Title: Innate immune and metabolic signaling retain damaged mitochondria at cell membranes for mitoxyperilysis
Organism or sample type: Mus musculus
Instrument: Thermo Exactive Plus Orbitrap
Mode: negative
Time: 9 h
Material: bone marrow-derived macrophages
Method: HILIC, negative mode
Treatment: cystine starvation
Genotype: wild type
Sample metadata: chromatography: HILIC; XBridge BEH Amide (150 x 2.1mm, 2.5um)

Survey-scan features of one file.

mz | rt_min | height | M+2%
785.405 | 14.77 | 4.3e4 | -
215.033 | 14.81 | 9.0e5 | 30
170.829 | 14.81 | 7.1e5 | -
243.062 | 14.81 | 7.0e5 | -
257.960 | 14.81 | 5.5e5 | -
167.835 | 14.81 | 4.2e5 | -
170.832 | 14.81 | 3.3e5 | -
129.056 | 14.81 | 2.9e5 | -
138.860 | 14.81 | 2.5e5 | -
131.035 | 14.81 | 2.5e5 | -
789.923 | 14.81 | 1.9e5 | -
261.953 | 14.81 | 1.6e5 | -
115.040 | 14.81 | 1.6e5 | -
783.905 | 14.81 | 1.3e5 | -
157.051 | 14.81 | 1.2e5 | -
169.832 | 14.81 | 1.1e5 | -
193.979 | 14.81 | 1.1e5 | -
838.960 | 14.81 | 8.8e4 | -
833.972 | 14.81 | 8.0e4 | -
83.025 | 14.81 | 6.6e4 | -
293.176 | 14.81 | 6.2e4 | -
112.986 | 14.81 | 5.5e4 | -
163.040 | 14.81 | 4.9e4 | -
117.019 | 14.85 | 1.1e6 | -
128.035 | 14.85 | 5.4e5 | -
116.035 | 14.85 | 3.1e5 | -
259.956 | 14.85 | 2.7e5 | -
159.066 | 14.85 | 2.1e5 | -
98.025 | 14.85 | 1.9e5 | -
145.051 | 14.85 | 1.8e5 | -
119.035 | 14.85 | 1.5e5 | -
173.082 | 14.85 | 1.4e5 | -
158.082 | 14.85 | 1.4e5 | -
129.019 | 14.85 | 1.3e5 | -
187.098 | 14.85 | 1.2e5 | -
102.020 | 14.85 | 1.1e5 | -
88.004 | 14.85 | 1.0e5 | -
103.040 | 14.85 | 9.6e4 | -
162.817 | 14.85 | 9.2e4 | -
130.051 | 14.85 | 8.8e4 | -
160.820 | 14.85 | 8.6e4 | -
160.864 | 14.85 | 8.5e4 | -
162.862 | 14.85 | 6.9e4 | -
171.066 | 14.85 | 6.2e4 | -
138.020 | 14.85 | 5.8e4 | -
179.056 | 14.85 | 5.3e4 | -
852.385 | 14.93 | 1.1e6 | 74
766.445 | 14.93 | 9.0e5 | 43
588.572 | 14.93 | 8.2e5 | -
119.947 | 14.93 | 6.9e5 | -
707.487 | 14.93 | 6.9e5 | -
765.446 | 14.93 | 6.5e5 | -
825.402 | 14.93 | 5.8e5 | -
856.380 | 14.93 | 5.5e5 | 35
587.574 | 14.93 | 5.2e5 | -
708.486 | 14.93 | 5.1e5 | -
450.665 | 14.93 | 5.0e5 | -
709.484 | 14.93 | 4.7e5 | -
705.490 | 14.93 | 4.0e5 | -
763.450 | 14.93 | 3.5e5 | -
594.563 | 14.93 | 3.1e5 | -
121.944 | 14.93 | 2.9e5 | -
92.937 | 14.93 | 2.5e5 | -
92.904 | 14.93 | 2.1e5 | -
531.610 | 14.93 | 2.0e5 | -
94.934 | 14.93 | 1.7e5 | -
94.901 | 14.93 | 1.4e5 | -
92.952 | 14.93 | 1.3e5 | -
474.651 | 14.93 | 1.1e5 | -
96.987 | 14.93 | 4.2e4 | -
790.432 | 14.96 | 1.2e6 | -
734.469 | 14.96 | 1.1e6 | -
735.467 | 14.96 | 8.9e5 | -
646.532 | 14.96 | 8.1e5 | -
682.502 | 14.96 | 7.4e5 | -
800.417 | 14.96 | 7.3e5 | -
823.405 | 14.96 | 5.7e5 | -
732.472 | 14.96 | 5.1e5 | -
822.406 | 14.96 | 4.8e5 | -
740.460 | 14.96 | 4.6e5 | 45
675.512 | 14.96 | 4.6e5 | -
850.388 | 14.96 | 4.1e5 | -
764.448 | 14.96 | 4.0e5 | -
568.580 | 14.96 | 3.8e5 | -
802.414 | 14.96 | 2.6e5 | -
882.363 | 14.96 | 2.6e5 | -
704.491 | 14.96 | 2.3e5 | -
559.593 | 14.96 | 2.3e5 | -
392.706 | 14.96 | 1.9e5 | -
295.820 | 14.96 | 1.3e5 | -
293.823 | 14.96 | 9.9e4 | -
92.943 | 14.96 | 4.5e4 | -
614.557 | 15.00 | 4.5e5 | -
706.488 | 15.00 | 3.8e5 | -
751.486 | 15.00 | 2.8e5 | -
626.539 | 15.00 | 2.2e5 | -
672.515 | 15.00 | 2.0e5 | -
276.789 | 15.00 | 1.9e5 | -
92.938 | 15.00 | 1.3e5 | -
570.577 | 15.00 | 1.1e5 | -
92.903 | 15.00 | 9.6e4 | -
886.356 | 15.00 | 8.5e4 | -
806.448 | 15.04 | 3.8e5 | -
855.381 | 15.04 | 3.3e5 | -
788.435 | 15.04 | 2.6e5 | -
684.499 | 15.04 | 2.4e5 | -
865.407 | 15.04 | 2.3e5 | -
547.362 | 15.04 | 8.0e4 | -
473.653 | 15.04 | 4.9e4 | -
824.403 | 15.08 | 5.4e5 | -
645.533 | 15.08 | 4.8e5 | -
837.426 | 15.08 | 3.6e5 | -
544.632 | 15.08 | 1.5e5 | -
543.633 | 15.08 | 1.3e5 | -
390.709 | 15.12 | 9.7e5 | -
156.878 | 15.12 | 8.9e5 | -
797.421 | 15.12 | 3.5e5 | -
733.470 | 15.12 | 3.3e5 | -
745.492 | 15.12 | 2.8e5 | -
216.833 | 15.12 | 1.5e5 | -
279.052 | 15.12 | 8.6e4 | -
508.623 | 15.16 | 1.1e6 | -
816.473 | 15.16 | 9.5e5 | -
674.514 | 15.16 | 9.1e5 | -
690.530 | 15.16 | 7.9e5 | 46
688.534 | 15.16 | 5.5e5 | -
602.591 | 15.16 | 5.0e5 | -
221.093 | 15.16 | 4.1e5 | -
633.569 | 15.16 | 3.5e5 | -
807.447 | 15.16 | 3.2e5 | -
808.445 | 15.16 | 3.0e5 | -
515.652 | 15.16 | 3.0e5 | -
719.509 | 15.16 | 2.5e5 | -
778.468 | 15.16 | 2.5e5 | -
573.612 | 15.16 | 2.5e5 | -
664.545 | 15.16 | 2.4e5 | -
805.449 | 15.16 | 2.4e5 | -
513.655 | 15.16 | 2.4e5 | -
92.951 | 15.16 | 2.2e5 | -
510.620 | 15.16 | 2.2e5 | -
833.430 | 15.16 | 2.0e5 | -
777.469 | 15.16 | 1.9e5 | -
866.406 | 15.16 | 1.7e5 | -
731.531 | 15.16 | 1.6e5 | -
94.949 | 15.16 | 1.5e5 | -
721.506 | 15.16 | 1.2e5 | -
729.534 | 15.16 | 1.2e5 | -
722.504 | 15.16 | 1.2e5 | -
774.473 | 15.16 | 1.1e5 | -
522.682 | 15.19 | 1.1e6 | -
659.552 | 15.19 | 1.0e6 | -
660.551 | 15.19 | 1.0e6 | -
661.549 | 15.19 | 1.0e6 | -
748.490 | 15.19 | 8.5e5 | -
631.572 | 15.19 | 7.6e5 | -
662.548 | 15.19 | 7.5e5 | -
698.558 | 15.19 | 6.9e5 | -
760.512 | 15.19 | 6.5e5 | -
658.554 | 15.19 | 6.4e5 | -
689.532 | 15.19 | 6.2e5 | -
630.573 | 15.19 | 6.2e5 | -
704.549 | 15.19 | 6.0e5 | -
671.575 | 15.19 | 5.9e5 | -
747.490 | 15.19 | 5.5e5 | -
601.592 | 15.19 | 5.5e5 | -
673.573 | 15.19 | 5.3e5 | -
758.515 | 15.19 | 5.2e5 | -
822.464 | 15.19 | 5.2e5 | -
603.590 | 15.19 | 5.1e5 | 25
814.476 | 15.19 | 4.4e5 | -
835.427 | 15.19 | 4.3e5 | -
759.514 | 15.19 | 4.1e5 | -
762.509 | 15.19 | 4.1e5 | -
746.491 | 15.19 | 4.1e5 | -
182.891 | 15.19 | 4.0e5 | -
687.535 | 15.19 | 4.0e5 | -
876.429 | 15.19 | 3.4e5 | -
657.555 | 15.19 | 3.3e5 | -
628.577 | 15.19 | 3.1e5 | -
864.408 | 15.19 | 3.0e5 | -
756.517 | 15.19 | 2.8e5 | -
824.461 | 15.19 | 2.6e5 | -
615.613 | 15.19 | 2.6e5 | -
648.586 | 15.19 | 2.5e5 | -
275.916 | 15.19 | 2.1e5 | -
804.452 | 15.19 | 2.0e5 | -
686.536 | 15.19 | 2.0e5 | -
656.557 | 15.19 | 1.8e5 | -
599.596 | 15.19 | 1.7e5 | -
220.853 | 15.19 | 1.6e5 | -
265.119 | 15.19 | 1.6e5 | -
803.453 | 15.19 | 1.4e5 | -
510.664 | 15.19 | 1.4e5 | -
580.642 | 15.23 | 1.1e6 | -
640.598 | 15.23 | 1.0e6 | -
530.670 | 15.23 | 8.9e5 | -
472.712 | 15.23 | 8.1e5 | -
140.897 | 15.23 | 7.6e5 | -
672.573 | 15.23 | 7.2e5 | -
646.589 | 15.23 | 7.0e5 | -
